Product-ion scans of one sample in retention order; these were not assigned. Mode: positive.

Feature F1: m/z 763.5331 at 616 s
99.0866	48
117.0970	81
157.1273	47
175.1376	71
233.1786	43
389.2534	40
409.2677	47
410.2593	36
438.2901	39
439.2805	62
447.2942	54
467.3096	48
468.3010	42
496.3299	47
497.3210	58
505.3355	42
526.3422	39
555.3635	45
563.3746	41
584.3856	40
621.4147	52
679.4581	47
737.5025	61
739.4822	39
759.8389	44
760.1784	85
760.5145	100
760.8489	54

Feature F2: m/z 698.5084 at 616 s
117.0968	92
175.1372	58
373.2392	50
375.2360	62
380.2474	56
389.2532	79
402.2615	74
409.2691	81
431.2808	100
433.2778	82
438.2885	92
447.2937	96
460.3024	99
467.3098	81
489.3226	80
491.3186	69
496.3305	66
505.3355	76
518.3436	69
547.3646	53
549.3599	57
563.3759	74
607.4024	64
621.4189	91
665.4442	86
679.4584	95
696.7132	62
696.9614	72

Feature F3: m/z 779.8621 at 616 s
99.0870	3
117.0965	4
151.0904	2
175.1374	4
233.1790	2
389.2531	3
403.2517	3
409.2683	2
432.2716	4
438.2891	3
447.2931	3
461.2927	3
467.3104	3
490.3127	4
490.8149	2
496.3299	3
505.3345	3
519.3345	4
525.3503	2
548.3562	3
563.3751	2
577.3745	3
606.3964	3
621.4190	3
635.4175	2
679.4572	4
737.5005	4
779.8616	100

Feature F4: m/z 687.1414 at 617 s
117.0973	3
175.1391	2
186.1296	2
313.2036	2
331.2139	2
351.2289	2
371.2440	2
380.2499	4
389.2546	5
409.2705	5
409.7719	2
438.2920	6
438.7932	3
447.2961	7
467.3123	6
467.8139	3
496.3341	5
496.8356	3
505.3371	6
525.3550	4
525.8574	2
554.3744	3
563.3795	5
621.4221	6
622.4257	2
679.4642	6
680.4661	3
687.1414	100

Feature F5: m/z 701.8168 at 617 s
117.0970	3
175.1391	2
373.2411	2
375.2392	2
380.2502	2
389.2541	3
402.2647	3
409.2702	3
431.2825	4
433.2798	3
438.2922	3
447.2957	3
460.3056	4
460.8071	2
467.3127	3
489.3255	3
491.3217	2
496.3327	2
505.3379	3
518.3458	2
547.3670	2
549.3649	2
563.3804	3
607.4035	2
621.4207	3
665.4471	3
679.4632	3
701.8170	100

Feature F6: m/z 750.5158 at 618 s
99.0876	2
117.0977	4
175.1389	3
380.2504	2
388.2482	2
389.2556	3
405.2486	2
409.2705	3
417.2684	3
438.2925	4
446.2897	3
446.7903	2
447.2961	3
467.3116	3
475.3103	4
496.3345	2
504.3317	3
505.3390	3
525.3541	2
533.3536	3
563.3758	3
621.4228	3
637.4172	2
679.4630	3
695.4575	2
701.8163	2
737.5050	3
750.5156	100

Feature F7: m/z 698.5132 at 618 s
117.0978	75
175.1379	50
373.2435	45
375.2388	56
380.2497	46
389.2547	64
402.2650	70
409.2715	73
431.2839	98
433.2807	78
438.2919	80
447.2970	80
460.3055	96
467.3116	60
489.3249	73
491.3207	67
496.3323	58
505.3374	74
518.3472	52
549.3637	46
563.3799	59
607.4069	63
621.4201	69
665.4480	68
679.4620	77
696.4674	65
696.7159	100
696.9658	74

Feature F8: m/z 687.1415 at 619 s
117.0977	3
175.1388	2
186.1298	2
313.2036	2
331.2135	2
351.2302	2
371.2451	2
380.2505	4
389.2546	5
409.2719	5
409.7729	2
438.2921	6
438.7942	3
447.2968	6
467.3134	5
467.8148	3
496.3340	4
496.8367	3
505.3381	5
525.3549	4
525.8580	2
554.3762	2
563.3802	5
621.4222	5
622.4246	2
679.4633	6
680.4656	2
687.1417	100

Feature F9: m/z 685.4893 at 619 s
117.0979	56
175.1388	48
186.1301	26
313.2040	28
331.2131	26
351.2296	31
371.2444	26
380.2507	54
389.2553	73
409.2717	66
409.7724	31
438.2931	78
438.7935	35
447.2965	100
467.3132	76
467.8158	38
496.3338	64
496.8355	35
505.3388	85
525.3553	46
525.8562	27
554.3752	33
563.3802	79
621.4219	81
622.4256	27
679.4639	91
680.4662	36
682.4669	37

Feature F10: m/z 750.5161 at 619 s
99.0873	2
117.0978	4
157.1283	2
175.1388	3
388.2499	3
389.2550	2
405.2498	2
409.2701	3
417.2689	3
438.2937	3
446.2901	3
447.2963	3
463.2924	2
467.3144	3
475.3102	3
496.3339	2
504.3311	4
505.3380	3
533.3517	2
533.8544	2
562.3719	3
563.3798	3
621.4219	3
637.4180	2
679.4637	3
695.4596	2
737.5081	3
750.5166	100

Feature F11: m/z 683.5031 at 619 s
117.0976	50
175.1392	45
186.1300	28
233.1800	27
313.2036	30
351.2295	33
371.2456	27
380.2516	62
380.7520	30
389.2548	79
409.2708	83
409.7726	35
438.2928	95
438.7935	44
447.2968	100
467.3140	87
467.8146	45
496.3351	71
496.8358	37
505.3382	84
525.3557	57
525.8572	29
554.3752	34
563.3796	75
621.4213	89
622.4248	30
679.4637	94
680.4678	37

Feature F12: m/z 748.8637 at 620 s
99.0873	61
117.0978	100
157.1280	76
175.1385	97
388.2486	58
389.2544	66
405.2505	55
409.2709	61
417.2680	71
438.2917	78
446.2897	86
447.2966	92
467.3145	74
475.3102	84
504.3305	83
505.3375	96
533.3524	81
562.3712	58
563.3757	75
621.4222	75
679.4643	69
695.4597	71
701.4850	58
701.8187	56
737.5065	92
745.5046	100
745.8425	90
746.1776	60

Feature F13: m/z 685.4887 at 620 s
117.0974	57
175.1383	40
186.1294	29
313.2038	28
351.2286	29
371.2440	26
380.2504	52
389.2544	77
409.2704	70
409.7729	31
438.2909	82
438.7934	36
447.2965	99
467.3115	71
467.8139	36
496.3321	61
496.8344	34
505.3378	87
506.3408	25
525.3532	45
525.8563	25
554.3747	34
563.3785	82
564.3834	27
621.4198	92
622.4235	32
679.4612	100
680.4665	36

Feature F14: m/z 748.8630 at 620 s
117.0976	100
157.1293	49
175.1390	62
233.1796	46
388.2452	43
389.2538	55
405.2484	58
409.2713	45
417.2695	57
438.2925	55
446.2897	77
447.2953	67
467.3111	52
475.3107	72
496.3339	48
504.3309	67
505.3348	61
525.3546	46
533.3509	50
562.3718	43
563.3803	54
579.3724	46
621.4213	60
679.4642	65
695.4559	51
737.5019	66
745.5082	51
745.8448	60

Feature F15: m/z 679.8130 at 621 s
115.0818	23
117.0976	72
157.1098	24
157.1284	24
175.1386	56
186.1298	27
233.1801	38
313.2041	29
331.2132	25
351.2302	31
371.2445	25
380.2498	57
389.2545	81
409.2711	79
409.7740	29
438.2919	83
438.7954	31
447.2961	100
448.3003	24
467.3123	79
467.8151	33
496.3331	69
496.8347	28
505.3382	93
525.3542	44
554.3776	28
563.3787	79
621.4203	78

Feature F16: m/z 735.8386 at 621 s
99.0871	2
117.0977	4
175.1386	2
361.2244	2
380.2498	3
389.2547	2
395.2560	3
409.2712	4
419.2657	3
424.2753	4
438.2905	4
447.2968	4
453.2964	4
467.3121	4
477.3084	2
482.3173	4
496.3336	4
505.3356	3
511.3389	3
540.3602	3
563.3800	3
621.4218	3
651.4293	2
679.4627	3
686.8090	3
687.1395	4
709.4717	3
735.8395	100

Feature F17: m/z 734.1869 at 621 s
117.0978	58
175.1374	46
389.2549	37
395.2573	36
409.2715	39
419.2648	38
424.2774	50
438.2916	42
447.2964	48
453.2957	48
467.3130	38
477.3052	40
482.3187	42
496.3341	36
505.3369	40
511.3388	38
563.3789	37
621.4199	36
651.4324	44
679.4616	43
686.8062	49
687.1412	59
687.4747	43
709.4739	37
730.8320	75
731.1680	100
731.5011	83
731.8372	37

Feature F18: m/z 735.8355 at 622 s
117.0968	3
175.1372	3
380.2484	2
389.2527	2
395.2531	3
409.2668	3
419.2616	3
424.2747	4
438.2894	4
447.2942	3
453.2939	4
453.7981	2
467.3095	3
477.3044	2
482.3144	4
496.3314	3
505.3346	3
511.3362	4
525.3525	3
540.3583	3
563.3766	3
621.4191	2
651.4276	3
679.4582	3
686.8042	2
687.1395	3
709.4695	3
735.8360	100

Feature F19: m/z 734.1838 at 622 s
117.0971	75
175.1379	80
389.2537	61
395.2534	60
409.2690	61
419.2632	73
424.2748	77
438.2904	59
447.2927	86
453.2948	81
467.3102	62
477.3034	58
482.3143	87
496.3297	55
505.3365	64
511.3377	69
540.3578	58
563.3746	56
621.4178	81
651.4304	53
679.4570	80
686.8033	72
687.1375	89
687.4736	58
709.4694	76
730.8306	77
731.1637	100
731.4943	64

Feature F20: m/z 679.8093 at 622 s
99.0872	22
115.0812	20
117.0969	69
157.1093	26
157.1268	21
175.1377	56
186.1285	30
233.1779	30
313.2011	27
351.2269	31
371.2433	24
380.2495	48
389.2515	70
409.2692	57
409.7695	27
438.2893	71
438.7904	32
447.2944	100
467.3109	73
467.8108	33
496.3319	54
496.8336	23
505.3345	86
506.3414	21
525.3524	38
554.3699	24
563.3771	73
621.4163	68

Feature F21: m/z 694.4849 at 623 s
99.0879	41
115.0817	41
117.0968	100
157.1273	44
175.1373	57
233.1775	43
373.2414	43
375.2347	42
389.2531	58
402.2617	53
409.2712	45
431.2827	44
433.2781	64
438.2912	60
447.2928	89
460.2991	66
467.3105	48
489.3227	50
491.3174	51
505.3347	69
518.3459	53
549.3591	48
563.3777	62
607.3998	47
621.4168	60
665.4398	43
679.4575	58
692.4614	73

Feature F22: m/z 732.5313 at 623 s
117.0971	76
175.1385	57
380.2483	50
389.2522	67
395.2533	59
409.2686	78
419.2638	57
424.2732	74
438.2891	65
447.2939	74
453.2944	100
453.7972	45
467.3103	76
467.8139	43
477.3042	44
482.3146	74
496.3309	81
505.3349	70
511.3358	81
525.3521	46
540.3570	57
563.3778	47
621.4167	60
651.4259	51
679.4587	73
686.8015	56
709.4697	61
730.8276	62

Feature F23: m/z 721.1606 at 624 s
99.0865	3
117.0972	5
175.1389	3
389.2547	3
402.2626	3
409.2666	5
431.2844	5
433.2810	3
438.2912	5
438.7899	3
447.2947	4
460.3048	4
489.3239	5
491.3186	4
505.3370	3
518.3420	4
563.3760	4
621.4165	4
665.4460	3
679.4587	4
701.4785	11
701.8137	12
702.1462	7
718.4750	3
718.7289	3
718.9812	5
719.2280	3
721.1611	100

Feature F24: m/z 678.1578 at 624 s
117.0972	43
175.1382	30
233.1801	19
313.2024	22
351.2280	24
371.2428	17
380.2476	38
389.2519	46
409.2695	59
409.7706	19
438.2899	62
438.7917	25
447.2946	65
467.3114	53
467.8131	23
496.3339	44
496.8352	20
505.3348	49
525.3505	33
525.8539	18
554.3732	18
563.3774	33
621.4156	35
674.4504	22
674.6999	97
674.9504	100
675.2014	77
675.4521	34

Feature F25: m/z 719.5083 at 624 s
117.0969	13
175.1384	13
389.2517	13
409.2693	12
431.2814	16
433.2795	11
438.2909	12
447.2930	14
460.3024	10
467.3123	12
489.3232	13
491.3174	10
496.3300	9
505.3352	11
518.3438	11
549.3602	10
563.3771	10
621.4184	11
665.4456	11
679.4596	12
701.4792	22
701.8148	20
702.1539	10
716.1570	63
716.4902	100
716.8232	70
717.1583	31
717.4896	13

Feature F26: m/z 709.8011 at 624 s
117.0969	3
686.8043	96
687.1397	100
687.4736	69
687.8068	33
688.1440	11
688.4769	3
706.1489	61
706.4850	100
706.8198	79
707.1543	32
707.4769	23
707.7217	18
707.8240	4
707.9731	15
708.1638	3
708.2225	10

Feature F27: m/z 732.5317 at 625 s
117.0971	93
175.1372	63
361.2217	55
380.2495	59
389.2513	63
395.2542	70
409.2684	77
419.2635	67
424.2744	93
438.2915	99
447.2957	88
453.2951	100
453.7962	54
467.3105	67
477.3029	60
482.3159	93
496.3313	65
505.3354	68
511.3364	86
525.3512	59
535.3459	51
540.3597	66
563.3774	65
621.4186	71
651.4282	57
679.4603	86
709.4713	77
730.8300	53

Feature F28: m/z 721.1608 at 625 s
117.0973	4
175.1382	3
375.2376	2
380.2490	2
389.2538	3
402.2618	3
409.2706	3
431.2820	4
433.2787	3
438.2909	4
447.2940	4
460.3039	4
467.3112	4
489.3224	4
491.3172	3
496.3322	3
505.3359	3
518.3460	3
525.3525	3
563.3776	3
607.4035	3
621.4195	4
665.4451	3
679.4588	4
701.4802	4
701.8146	5
702.1500	2
721.1620	100

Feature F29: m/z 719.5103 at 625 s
117.0969	34
175.1383	24
375.2379	21
389.2531	21
402.2626	25
409.2701	25
431.2837	27
433.2801	25
438.2895	30
447.2953	25
460.3053	29
467.3079	30
489.3239	30
491.3214	24
496.3299	21
505.3344	29
518.3438	22
549.3605	21
607.4039	24
621.4198	21
665.4461	25
679.4608	35
701.4773	27
701.8160	21
716.1554	68
716.4893	100
716.8237	65
717.1592	41

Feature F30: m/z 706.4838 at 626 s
117.0967	5
175.1375	3
380.2486	5
389.2531	6
409.2688	6
409.7722	4
438.2903	8
447.2950	8
467.3109	8
467.8135	3
496.3331	5
496.8338	3
505.3360	7
525.3542	5
525.8572	4
554.3749	4
563.3767	6
621.4188	6
679.4597	8
680.4615	3
686.8060	44
687.1392	45
687.4745	27
687.8109	11
688.1389	4
702.8156	11
703.1487	4
706.4860	100

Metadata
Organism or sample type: Mus musculus
Acquired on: impact
Extract: 50% methanol
Time: day 21 post-infection
Method: LC-MS C18 positive ESI, maXis Impact
Material: feces
Latitude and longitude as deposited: 32.84 N, 117.26 W
Treatment: Trypanosoma cruzi infection (CL+Luc)
Health: Chagas disease (infected)
Infection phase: post
Accession: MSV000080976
